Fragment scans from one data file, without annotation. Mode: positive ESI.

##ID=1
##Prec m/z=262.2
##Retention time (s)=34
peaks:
(132.0 100)
(244.0 18)
(86.0 14)
(243.0 7)
(133.0 6)
(244.9 4)

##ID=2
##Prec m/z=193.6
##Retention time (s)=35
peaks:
(175.0 100)
(123.0 24)
(151.8 22)
(183.5 20)
(184.0 17)
(124.9 15)
(175.9 14)
(147.0 11)
(135.0 10)
(148.0 10)
(149.1 10)
(170.0 9)
(133.0 9)
(162.7 7)

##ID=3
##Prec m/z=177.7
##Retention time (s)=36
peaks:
(148.9 100)
(121.0 17)
(159.9 14)
(106.9 7)
(158.9 7)
(135.1 5)
(168.9 5)
(95.0 5)
(153.5 4)
(149.9 4)

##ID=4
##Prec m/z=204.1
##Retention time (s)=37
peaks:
(192.0 100)
(186.0 59)
(185.0 53)
(192.9 30)
(186.9 29)
(142.9 27)
(158.0 23)
(175.0 17)
(129.9 15)
(182.9 15)
(157.0 14)
(128.9 14)
(161.0 10)
(159.0 9)

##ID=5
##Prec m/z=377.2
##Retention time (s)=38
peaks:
(358.0 100)
(229.9 90)
(359.0 79)
(243.0 73)
(360.0 34)
(316.5 20)
(330.9 17)
(243.9 13)
(317.9 10)
(305.0 10)
(286.3 9)
(140.1 8)
(360.9 8)
(332.3 8)

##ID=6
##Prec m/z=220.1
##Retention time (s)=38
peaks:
(200.9 100)
(203.0 60)
(201.9 49)
(90.0 28)
(176.0 27)
(158.9 20)
(174.9 19)
(191.0 16)
(177.1 15)
(161.0 15)
(140.9 15)
(129.9 12)
(173.1 12)
(162.9 11)

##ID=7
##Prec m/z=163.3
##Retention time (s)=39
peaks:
(143.9 100)
(144.9 57)
(101.9 26)
(106.9 14)
(104.9 9)
(145.9 8)
(120.9 6)
(102.9 5)
(135.0 5)

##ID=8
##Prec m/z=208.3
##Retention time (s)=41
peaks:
(190.9 100)
(189.9 80)
(184.8 78)
(189.1 51)
(166.8 36)
(139.9 19)
(149.0 19)
(136.9 16)
(96.1 13)
(122.8 12)
(150.9 11)
(192.0 11)
(173.0 10)
(121.0 10)

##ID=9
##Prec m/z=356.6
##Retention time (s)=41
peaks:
(339.0 100)
(338.1 20)
(340.0 18)
(274.5 8)
(311.1 8)
(265.8 6)
(275.2 6)
(288.8 5)
(347.4 5)
(296.1 4)

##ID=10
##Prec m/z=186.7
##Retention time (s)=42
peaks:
(168.9 100)
(167.9 32)
(126.9 12)
(130.1 7)
(87.9 6)
(144.9 5)

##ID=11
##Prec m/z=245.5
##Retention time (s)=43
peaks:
(227.0 100)
(228.0 52)
(202.0 24)
(170.9 19)
(226.0 17)
(229.0 16)
(200.0 14)
(199.0 14)
(155.9 12)
(185.1 12)
(209.0 11)
(201.0 11)
(175.1 10)
(221.8 9)

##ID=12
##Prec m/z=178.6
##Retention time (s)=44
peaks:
(149.9 100)
(168.9 28)
(148.9 26)
(160.9 17)
(159.9 17)
(122.0 11)
(150.9 11)
(135.9 8)
(136.9 8)
(121.0 5)
(169.8 4)

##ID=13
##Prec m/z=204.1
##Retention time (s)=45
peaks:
(185.0 100)
(185.9 83)
(186.9 63)
(158.0 51)
(142.9 51)
(90.8 39)
(156.8 34)
(128.9 27)
(161.9 23)
(159.2 23)
(160.9 22)
(191.9 21)
(174.8 20)
(192.5 19)

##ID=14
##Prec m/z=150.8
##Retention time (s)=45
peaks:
(132.9 100)
(109.8 82)
(127.8 27)
(93.0 10)
(132.0 10)
(104.0 5)
(109.0 4)
(106.9 4)

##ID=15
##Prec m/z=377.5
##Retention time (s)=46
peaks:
(242.9 100)
(359.0 96)
(358.1 57)
(360.0 50)
(230.0 46)
(243.9 18)
(316.9 13)
(318.0 11)
(247.0 11)
(286.7 10)
(330.7 10)
(346.6 9)
(231.1 9)
(347.9 8)

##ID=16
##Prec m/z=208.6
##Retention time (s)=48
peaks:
(191.0 100)
(189.9 79)
(181.1 22)
(139.0 14)
(137.0 13)
(166.8 13)
(184.8 12)
(192.0 12)
(180.0 11)
(165.9 11)
(125.0 10)
(162.0 9)
(198.9 8)
(120.8 7)

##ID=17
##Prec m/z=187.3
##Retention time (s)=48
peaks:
(168.9 100)
(126.9 38)
(145.9 28)
(169.9 27)
(115.9 21)
(130.0 20)
(128.0 19)
(60.0 13)
(114.9 13)
(168.0 12)
(159.0 8)
(145.0 7)
(143.0 7)
(131.0 7)

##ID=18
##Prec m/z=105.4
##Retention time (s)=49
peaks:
(60.0 100)
(88.0 32)
(61.0 31)
(87.0 13)

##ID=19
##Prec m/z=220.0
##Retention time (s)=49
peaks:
(201.0 100)
(202.0 63)
(203.0 30)
(89.9 25)
(119.1 21)
(174.8 13)
(159.0 13)
(172.8 11)
(161.0 10)
(176.0 9)
(102.0 8)
(163.0 8)
(130.0 7)
(149.1 7)

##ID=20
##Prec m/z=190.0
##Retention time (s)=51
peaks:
(172.0 100)
(128.9 74)
(111.9 29)
(170.9 21)
(173.0 19)
(130.0 15)
(154.0 15)

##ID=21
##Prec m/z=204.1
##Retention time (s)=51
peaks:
(191.9 100)
(192.7 37)
(186.1 33)
(185.0 25)
(183.0 18)
(158.0 14)
(187.0 12)
(129.0 10)
(156.9 9)
(142.9 8)
(183.5 8)
(194.4 8)
(161.0 7)
(143.9 6)

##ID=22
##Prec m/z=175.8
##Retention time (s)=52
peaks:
(159.0 100)
(157.0 49)
(158.0 37)
(60.0 16)
(116.0 14)
(130.0 14)

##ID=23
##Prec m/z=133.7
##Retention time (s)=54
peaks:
(115.9 100)
(87.0 68)
(115.0 35)
(87.9 32)
(105.0 19)
(91.0 7)
(86.0 6)

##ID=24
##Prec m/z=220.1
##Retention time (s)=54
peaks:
(201.0 100)
(202.0 56)
(203.0 28)
(90.0 17)
(119.0 12)
(161.0 11)
(176.0 11)
(159.0 10)
(174.0 9)
(177.0 8)
(173.0 7)
(144.9 7)
(101.9 7)
(174.9 7)

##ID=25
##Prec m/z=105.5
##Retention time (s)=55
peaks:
(60.0 100)
(61.0 41)
(87.9 34)
(87.0 18)
(92.9 13)
(84.0 6)
(93.6 5)

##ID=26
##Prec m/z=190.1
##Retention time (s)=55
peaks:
(172.0 100)
(128.9 69)
(111.9 29)
(173.0 26)
(170.9 22)
(129.9 14)
(153.9 13)
(122.8 5)
(148.9 5)
(144.0 4)

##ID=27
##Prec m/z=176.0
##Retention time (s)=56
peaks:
(158.9 100)
(157.0 50)
(157.9 36)
(115.9 14)
(59.9 14)
(130.0 12)

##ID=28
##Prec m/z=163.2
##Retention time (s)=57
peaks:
(144.0 100)
(144.9 27)
(101.9 26)

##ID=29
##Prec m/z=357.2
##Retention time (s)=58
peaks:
(339.0 100)
(340.0 17)
(338.0 11)

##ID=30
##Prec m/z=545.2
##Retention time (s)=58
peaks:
(365.0 100)
(527.0 83)
(454.8 38)
(454.0 37)
(354.0 24)
(526.1 24)
(230.1 22)
(528.0 16)
(373.6 14)
(499.0 13)
(498.0 13)
(484.9 12)
(484.1 12)
(398.0 10)

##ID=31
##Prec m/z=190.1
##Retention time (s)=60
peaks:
(172.0 100)
(128.9 78)
(111.9 30)
(171.0 24)
(173.0 23)
(129.9 14)
(153.9 14)
(144.0 5)
(143.0 4)
(122.8 4)

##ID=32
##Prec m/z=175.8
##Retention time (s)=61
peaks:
(158.9 100)
(157.0 65)
(158.0 42)
(60.0 19)
(129.9 18)
(116.0 16)
(131.9 5)

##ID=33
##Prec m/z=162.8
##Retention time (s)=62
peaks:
(144.0 100)
(101.9 20)
(144.9 17)

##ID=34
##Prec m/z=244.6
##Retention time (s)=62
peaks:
(227.0 100)
(228.0 52)
(226.0 35)
(198.0 22)
(158.0 20)
(185.0 18)
(199.0 18)
(175.0 17)
(200.0 17)
(216.9 16)
(157.0 15)
(171.0 15)
(203.1 14)
(129.0 13)

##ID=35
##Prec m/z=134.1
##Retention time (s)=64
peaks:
(115.9 100)
(87.0 54)
(87.9 34)
(115.0 16)
(105.0 15)
(86.0 7)
(90.9 4)

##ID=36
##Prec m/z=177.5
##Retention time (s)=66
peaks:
(148.9 100)
(160.0 24)
(169.0 12)
(121.0 11)
(159.0 11)
(118.0 6)
(135.0 4)

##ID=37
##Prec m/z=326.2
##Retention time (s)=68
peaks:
(162.9 100)
(288.7 95)
(270.9 76)
(306.9 58)
(144.9 53)
(308.1 42)
(316.1 21)
(309.0 20)
(126.9 16)
(279.1 16)
(280.1 13)
(281.1 13)
(265.0 10)
(316.7 10)

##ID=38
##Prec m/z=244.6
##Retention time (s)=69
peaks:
(227.0 100)
(226.0 49)
(228.0 36)
(197.9 22)
(111.9 18)
(184.9 17)
(234.7 16)
(175.0 13)
(199.0 13)
(199.9 11)
(157.0 10)
(170.9 10)
(214.0 9)
(129.1 9)

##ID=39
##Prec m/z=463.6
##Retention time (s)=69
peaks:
(316.0 100)
(147.0 50)
(316.9 33)
(402.9 23)
(446.0 11)
(445.0 10)
(372.9 9)
(148.1 7)
(240.9 6)
(342.9 5)
(373.8 5)
(301.0 4)

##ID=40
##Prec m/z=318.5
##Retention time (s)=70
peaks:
(300.0 100)
(301.0 60)
(299.0 25)
(272.0 24)
(147.0 19)
(203.9 18)
(229.0 15)
(189.1 15)
(228.2 14)
(273.1 10)
(309.2 10)
(247.0 10)
(158.0 9)
(259.1 9)

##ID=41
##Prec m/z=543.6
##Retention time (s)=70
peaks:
(525.1 100)
(524.0 77)
(381.0 38)
(498.1 32)
(526.1 29)
(452.9 28)
(496.9 24)
(363.0 23)
(372.5 22)
(427.0 21)
(481.8 20)
(354.1 19)
(453.9 16)
(371.4 13)

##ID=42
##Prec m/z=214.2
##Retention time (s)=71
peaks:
(194.9 100)
(116.0 87)
(196.0 56)
(196.9 53)
(69.9 36)
(167.9 20)
(129.0 18)
(151.9 15)
(186.9 12)
(169.0 12)
(198.0 10)
(167.0 9)
(123.0 9)
(154.9 8)

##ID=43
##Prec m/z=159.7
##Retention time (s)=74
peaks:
(115.0 100)
(112.9 43)
(132.0 28)
(140.9 25)
(70.0 22)
(130.9 19)
(142.0 15)
(114.0 14)
(90.9 10)
(99.0 9)
(116.9 8)
(115.9 7)
(106.8 6)
(94.9 5)

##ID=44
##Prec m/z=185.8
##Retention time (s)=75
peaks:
(166.9 100)
(167.8 49)
(168.9 14)
(126.9 4)

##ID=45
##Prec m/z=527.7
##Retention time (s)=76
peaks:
(365.0 100)
(347.0 95)
(467.0 51)
(509.1 25)
(366.0 14)
(348.0 14)
(468.0 11)
(510.0 11)

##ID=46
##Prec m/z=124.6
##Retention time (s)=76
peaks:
(107.1 100)
(105.8 77)
(82.9 58)
(84.0 56)
(81.0 40)
(97.0 35)
(82.0 28)
(115.4 17)
(92.0 16)
(93.4 15)
(96.0 13)
(113.0 12)
(79.9 12)
(92.7 12)

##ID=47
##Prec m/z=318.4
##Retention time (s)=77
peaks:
(300.0 100)
(146.9 68)
(299.0 56)
(301.0 56)
(145.9 42)
(204.0 20)
(228.9 17)
(147.9 15)
(187.0 13)
(272.0 12)
(187.9 12)
(189.1 12)
(227.9 10)
(259.0 9)

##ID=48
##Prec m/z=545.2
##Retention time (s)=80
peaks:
(364.9 100)
(527.1 59)
(526.1 25)
(454.8 23)
(230.0 17)
(454.0 15)
(528.0 14)
(354.2 14)
(484.9 11)
(499.0 10)
(373.2 9)
(399.0 9)
(398.0 8)
(338.0 8)

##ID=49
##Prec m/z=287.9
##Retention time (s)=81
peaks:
(240.9 100)
(269.0 74)
(270.0 41)
(226.9 28)
(271.1 20)
(242.1 13)
(228.0 11)
(278.1 10)
(219.0 9)
(171.0 9)
(117.1 9)
(174.9 8)
(243.0 8)
(157.9 6)

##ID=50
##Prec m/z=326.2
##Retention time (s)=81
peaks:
(288.8 100)
(162.9 85)
(307.9 83)
(270.9 81)
(144.9 64)
(306.9 61)
(308.9 31)
(280.3 28)
(211.0 24)
(316.1 22)
(316.9 17)
(226.9 15)
(265.1 13)
(127.0 13)

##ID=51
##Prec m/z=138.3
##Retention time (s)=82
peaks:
(120.9 100)
(114.6 49)
(95.0 31)
(126.1 31)
(81.0 16)
(119.9 15)
(94.0 15)
(109.1 13)
(110.0 10)
(96.1 10)
(119.0 9)
(72.1 8)
(125.4 5)
(115.2 5)

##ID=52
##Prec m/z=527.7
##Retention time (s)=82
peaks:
(347.0 100)
(365.0 99)
(467.0 60)
(509.0 23)
(348.0 14)
(366.0 12)
(468.0 11)
(510.1 10)

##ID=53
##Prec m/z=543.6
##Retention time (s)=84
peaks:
(525.1 100)
(526.0 79)
(524.1 68)
(482.9 67)
(381.0 57)
(371.6 51)
(498.1 49)
(452.9 40)
(499.1 38)
(395.8 35)
(453.9 34)
(452.0 29)
(397.1 27)
(363.0 25)

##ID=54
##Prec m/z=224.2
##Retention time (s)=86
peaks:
(176.9 100)
(96.0 23)
(177.9 18)
(133.9 16)
(205.9 13)
(205.0 8)
(207.0 8)

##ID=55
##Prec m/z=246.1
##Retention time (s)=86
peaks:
(229.0 100)
(228.1 84)
(227.0 68)
(118.0 35)
(230.0 24)
(200.0 21)
(200.9 21)
(147.0 20)
(156.9 20)
(175.0 18)
(171.0 17)
(202.0 15)
(158.0 14)
(203.0 13)

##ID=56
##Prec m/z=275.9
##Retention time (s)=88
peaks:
(256.9 100)
(258.0 57)
(117.9 46)
(259.0 39)
(147.0 35)
(206.9 32)
(157.9 28)
(190.8 20)
(146.0 11)
(130.1 11)
(214.9 10)
(194.0 10)
(248.0 9)
(229.0 9)

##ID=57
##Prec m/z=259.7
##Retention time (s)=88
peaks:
(250.5 100)
(213.0 96)
(241.0 81)
(251.0 77)
(229.5 63)
(169.5 58)
(242.0 47)
(178.0 40)
(214.3 22)
(230.9 17)
(191.0 14)
(215.1 11)
(144.0 11)
(175.1 10)

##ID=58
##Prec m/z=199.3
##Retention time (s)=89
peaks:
(154.0 100)
(181.0 50)
(157.9 28)
(155.0 23)
(179.9 22)
(183.0 17)
(190.9 14)
(169.9 13)
(182.0 11)
(85.0 11)
(153.0 11)
(138.0 9)
(111.1 8)
(108.9 6)

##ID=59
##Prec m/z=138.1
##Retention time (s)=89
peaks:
(120.9 100)
(94.9 34)
(108.8 29)
(94.0 16)
(80.9 16)
(114.6 15)
(126.3 15)
(119.0 11)
(110.1 7)
(120.0 6)
(57.1 4)

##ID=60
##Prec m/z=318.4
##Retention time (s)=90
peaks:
(300.0 100)
(146.9 67)
(299.0 67)
(146.0 53)
(301.1 44)
(204.0 19)
(272.1 15)
(189.1 13)
(229.0 9)
(273.0 9)
(188.0 8)
(259.1 8)
(158.1 8)
(227.9 8)

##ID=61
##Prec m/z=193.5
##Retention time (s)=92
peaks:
(123.0 100)
(175.0 66)
(183.4 40)
(166.0 25)
(162.5 22)
(137.1 20)
(184.0 18)
(176.0 17)
(151.9 16)
(151.1 15)
(163.1 15)
(165.0 14)
(147.0 14)
(124.9 12)

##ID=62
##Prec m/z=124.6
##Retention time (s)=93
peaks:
(106.9 100)
(105.9 74)
(97.0 35)
(83.1 34)
(84.1 25)
(82.0 17)
(80.9 16)
(101.0 14)
(71.9 13)
(92.1 13)
(95.9 13)
(80.0 12)
(95.1 12)
(111.8 10)

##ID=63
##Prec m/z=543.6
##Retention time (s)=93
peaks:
(525.1 100)
(524.1 83)
(452.8 71)
(526.2 60)
(363.0 49)
(500.2 49)
(381.1 42)
(482.9 41)
(454.1 38)
(370.9 35)
(497.9 35)
(423.3 24)
(496.8 24)
(412.2 21)

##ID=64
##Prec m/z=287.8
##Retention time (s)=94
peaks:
(240.8 100)
(269.0 60)
(227.0 26)
(270.0 22)
(271.1 13)
(171.1 11)
(219.0 9)
(156.0 9)
(242.0 6)
(228.1 6)
(116.9 6)
(217.1 5)
(244.1 5)
(277.5 4)

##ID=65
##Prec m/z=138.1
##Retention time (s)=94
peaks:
(120.9 100)
(95.0 39)
(81.0 20)
(114.5 18)
(126.4 17)
(94.0 15)
(108.8 13)
(120.0 12)
(110.0 12)
(119.0 9)
(117.4 5)
(111.0 4)
(121.9 4)

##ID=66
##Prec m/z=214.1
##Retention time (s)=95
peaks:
(195.0 100)
(115.9 78)
(195.9 50)
(196.9 40)
(70.0 35)
(129.0 18)
(167.9 16)
(151.9 12)
(155.1 11)
(193.0 10)
(197.9 8)
(169.9 8)
(172.9 8)
(185.1 8)

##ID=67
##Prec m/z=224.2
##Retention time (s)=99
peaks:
(176.9 100)
(96.0 65)
(133.9 49)
(205.9 27)
(206.9 27)
(205.0 18)
(177.9 10)
(194.9 9)
(178.9 7)
(139.1 5)
(134.9 4)
(182.0 4)
(200.8 4)

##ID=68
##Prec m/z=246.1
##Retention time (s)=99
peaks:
(229.0 100)
(228.0 76)
(118.0 53)
(227.0 45)
(229.9 27)
(199.9 23)
(202.0 20)
(147.0 19)
(201.0 17)
(157.9 17)
(86.0 17)
(171.0 17)
(129.1 15)
(175.0 14)

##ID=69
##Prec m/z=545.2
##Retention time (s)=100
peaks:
(365.0 100)
(527.0 81)
(526.1 39)
(454.0 29)
(484.9 22)
(454.6 20)
(354.0 18)
(498.0 18)
(230.1 18)
(528.1 17)
(399.0 13)
(498.8 11)
(364.0 11)
(500.2 11)

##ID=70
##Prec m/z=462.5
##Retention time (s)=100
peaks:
(316.0 100)
(147.0 54)
(315.5 10)
(445.1 9)
(444.1 5)
(403.0 5)
(443.0 4)

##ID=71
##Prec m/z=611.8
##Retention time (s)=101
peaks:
(593.2 100)
(351.2 72)
(337.2 25)
(369.2 23)
(594.3 20)
(352.2 14)
(355.2 13)
(448.1 6)
(333.2 5)
(564.9 5)
(370.2 5)
(338.2 4)

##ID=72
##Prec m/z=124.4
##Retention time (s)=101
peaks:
(81.0 100)
(105.9 95)
(107.0 73)
(83.0 73)
(82.0 55)
(96.9 46)
(101.0 40)
(113.0 38)
(114.4 38)
(94.8 33)
(96.0 27)
(124.0 26)
(79.9 20)
(83.9 19)

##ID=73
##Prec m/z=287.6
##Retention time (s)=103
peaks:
(269.0 100)
(270.1 61)
(240.8 55)
(227.0 54)
(271.0 21)
(244.0 17)
(117.0 17)
(278.0 15)
(228.0 14)
(242.1 14)
(196.6 12)
(156.0 11)
(243.0 10)
(257.2 10)

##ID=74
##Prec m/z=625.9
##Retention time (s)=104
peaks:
(351.2 100)
(607.2 98)
(369.2 31)
(608.2 26)
(352.2 23)
(365.1 14)
(370.2 9)
(333.2 8)
(383.2 6)
(606.3 4)
(282.9 4)
(366.2 4)

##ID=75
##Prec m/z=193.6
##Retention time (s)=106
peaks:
(122.9 100)
(174.9 80)
(183.4 65)
(165.9 40)
(184.0 35)
(162.4 34)
(176.1 28)
(152.0 24)
(124.9 23)
(164.9 22)
(147.0 20)
(147.9 18)
(151.1 16)
(137.1 16)

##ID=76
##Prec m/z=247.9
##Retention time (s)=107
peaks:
(118.0 100)
(229.0 58)
(230.0 42)
(201.0 14)
(147.0 10)
(211.0 7)
(130.0 6)
(231.0 5)
(147.9 5)

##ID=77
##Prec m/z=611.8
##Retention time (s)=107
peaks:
(593.3 100)
(351.2 79)
(337.1 29)
(369.2 28)
(594.2 27)
(352.2 18)
(355.2 13)
(333.2 6)
(338.2 6)
(448.1 5)
(565.0 5)
(323.1 4)

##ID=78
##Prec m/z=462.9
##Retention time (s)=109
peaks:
(316.0 100)
(147.0 50)
(444.9 11)
(402.9 4)

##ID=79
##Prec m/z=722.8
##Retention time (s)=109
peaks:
(440.9 100)
(623.2 69)
(380.9 68)
(703.3 50)
(704.2 50)
(705.2 49)
(624.2 31)
(677.1 29)
(380.0 23)
(679.2 21)
(675.3 21)
(609.8 19)
(675.8 18)
(577.1 15)

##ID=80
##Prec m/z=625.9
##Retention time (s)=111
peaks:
(351.2 100)
(607.3 94)
(369.2 39)
(352.2 24)
(608.3 23)
(365.2 12)
(333.2 8)
(383.2 7)
(370.1 6)
(606.5 6)
(366.3 4)

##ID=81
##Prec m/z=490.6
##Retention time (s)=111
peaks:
(148.0 100)
(472.1 21)
(471.2 12)
(473.2 10)
(175.0 8)
(400.0 6)
(286.1 4)
(338.2 4)
(353.9 4)

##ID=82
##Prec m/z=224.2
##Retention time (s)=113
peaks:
(176.9 100)
(96.0 36)
(178.0 29)
(133.9 24)
(205.9 18)
(206.8 15)
(204.9 13)
(203.4 6)
(212.1 5)
(179.0 5)

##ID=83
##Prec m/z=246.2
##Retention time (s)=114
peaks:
(229.0 100)
(228.0 63)
(227.0 56)
(117.9 44)
(230.0 32)
(201.9 21)
(199.9 18)
(147.0 15)
(201.0 14)
(175.0 13)
(158.0 13)
(211.1 13)
(171.0 13)
(157.0 13)

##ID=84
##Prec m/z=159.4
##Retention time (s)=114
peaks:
(115.0 100)
(112.0 95)
(113.0 47)
(140.9 36)
(113.9 32)
(69.9 28)
(131.9 27)
(102.0 16)
(130.9 15)
(142.0 14)
(90.9 12)
(115.9 10)
(99.0 9)
(116.9 6)

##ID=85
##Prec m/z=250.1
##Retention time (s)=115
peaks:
(188.9 100)
(230.9 19)
(189.9 18)
(231.9 9)
(202.9 7)

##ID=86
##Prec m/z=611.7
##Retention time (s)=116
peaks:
(593.2 100)
(351.2 86)
(337.2 27)
(369.2 27)
(594.3 17)
(355.2 16)
(352.3 13)
(593.8 12)
(448.1 6)
(333.2 6)
(564.8 5)
(323.2 5)
(338.2 4)
(370.2 4)

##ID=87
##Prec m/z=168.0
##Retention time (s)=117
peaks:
(125.8 100)
(121.0 47)
(149.9 32)
(149.0 28)
(139.0 10)
(143.8 9)
(120.0 8)
(124.0 5)
(95.0 5)
(126.8 4)

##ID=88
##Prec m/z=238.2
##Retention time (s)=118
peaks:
(220.0 100)
(219.0 72)
(208.9 47)
(220.9 47)
(201.0 41)
(192.0 36)
(209.9 33)
(151.0 28)
(176.9 25)
(193.9 25)
(165.9 25)
(190.9 24)
(195.0 23)
(193.1 20)

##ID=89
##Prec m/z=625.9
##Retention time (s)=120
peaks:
(351.2 100)
(607.3 86)
(369.2 31)
(608.3 24)
(352.2 20)
(365.2 16)
(606.7 12)
(333.3 8)
(370.2 8)
(383.2 6)
(366.2 6)

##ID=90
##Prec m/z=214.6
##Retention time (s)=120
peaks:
(197.0 100)
(196.0 77)
(168.0 25)
(155.1 24)
(117.0 18)
(116.0 16)
(186.0 13)
(169.0 13)
(170.0 13)
(170.9 12)
(154.1 12)
(204.4 8)
(186.9 8)
(205.2 8)

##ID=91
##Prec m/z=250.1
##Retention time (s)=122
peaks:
(188.9 100)
(189.9 38)
(230.9 23)
(231.9 16)
(233.0 5)
(202.8 5)
(203.9 5)
(221.0 5)

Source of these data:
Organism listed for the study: Data from multiple bacteria
MS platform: LTQ FT
Preparation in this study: Direct infusion of bacterial extracts or nanoDESI-MS/MS sampling from agar cultures on LTQ FT instrument.
Medium: ISP2 agar
Method: nanoDESI-MS/MS direct sampling
Study: Molecular networking as a dereplication strategy -Figure 4
